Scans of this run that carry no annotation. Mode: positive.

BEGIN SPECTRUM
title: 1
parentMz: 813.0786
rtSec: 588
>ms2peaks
184.0744,1.000
505.3409,0.178
447.2954,0.176
389.2517,0.137
679.4611,0.111
233.1727,0.102
795.5354,0.096
563.3774,0.094
371.2398,0.093
796.5389,0.079
503.3154,0.073
175.1312,0.071
117.0921,0.070
619.3989,0.068
737.5073,0.066
739.5266,0.065
291.2132,0.062
673.5267,0.062
197.1123,0.060
390.2589,0.057
166.1249,0.048
738.4902,0.046
END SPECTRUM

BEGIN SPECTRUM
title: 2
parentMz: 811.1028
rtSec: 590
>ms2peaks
184.0732,1.000
447.2952,0.146
505.3273,0.112
217.1792,0.111
563.3713,0.098
738.5144,0.096
679.4621,0.090
795.5457,0.086
117.0928,0.082
389.2461,0.080
503.3236,0.080
233.1693,0.079
621.4214,0.072
177.1203,0.067
561.3694,0.067
207.9979,0.066
626.6128,0.065
133.0806,0.064
622.4140,0.061
173.1153,0.059
445.2830,0.059
487.3394,0.059
END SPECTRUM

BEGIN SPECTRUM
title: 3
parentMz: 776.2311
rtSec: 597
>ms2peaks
355.0721,1.000
356.0704,0.434
359.0270,0.407
299.0617,0.405
223.0648,0.366
371.0996,0.335
429.0902,0.298
285.0089,0.248
281.0499,0.199
167.0569,0.174
357.0698,0.174
225.0452,0.164
373.0804,0.122
267.0029,0.119
301.0615,0.109
300.0601,0.107
445.1200,0.102
303.0200,0.101
372.1046,0.100
360.0265,0.094
430.0956,0.092
239.0966,0.079
END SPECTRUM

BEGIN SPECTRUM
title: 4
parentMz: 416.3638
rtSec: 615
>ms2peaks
151.0750,1.000
416.3661,0.286
191.1061,0.230
150.0661,0.165
152.0786,0.092
177.0930,0.087
123.0797,0.071
163.1140,0.033
165.0925,0.030
163.0725,0.026
136.0838,0.024
313.2001,0.024
107.0511,0.023
149.0979,0.022
125.0863,0.020
173.1072,0.018
133.1013,0.018
159.1146,0.018
203.1049,0.017
164.1100,0.016
124.0855,0.016
192.1067,0.016
END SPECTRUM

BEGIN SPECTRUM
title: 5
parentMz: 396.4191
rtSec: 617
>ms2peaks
396.4244,1.000
172.1699,0.198
284.2944,0.161
200.2030,0.098
156.9819,0.094
144.1354,0.093
191.0113,0.086
153.9951,0.070
88.1237,0.068
185.0052,0.068
243.0880,0.058
177.9854,0.057
351.8448,0.051
END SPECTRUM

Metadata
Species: Homo sapiens
Mass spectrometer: maXis
Method: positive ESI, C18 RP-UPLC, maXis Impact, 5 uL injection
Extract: methanol-water (4:1)
Clinical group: healthy
Material: breast milk
Tags: breast milk, GNPS, SEED CMI
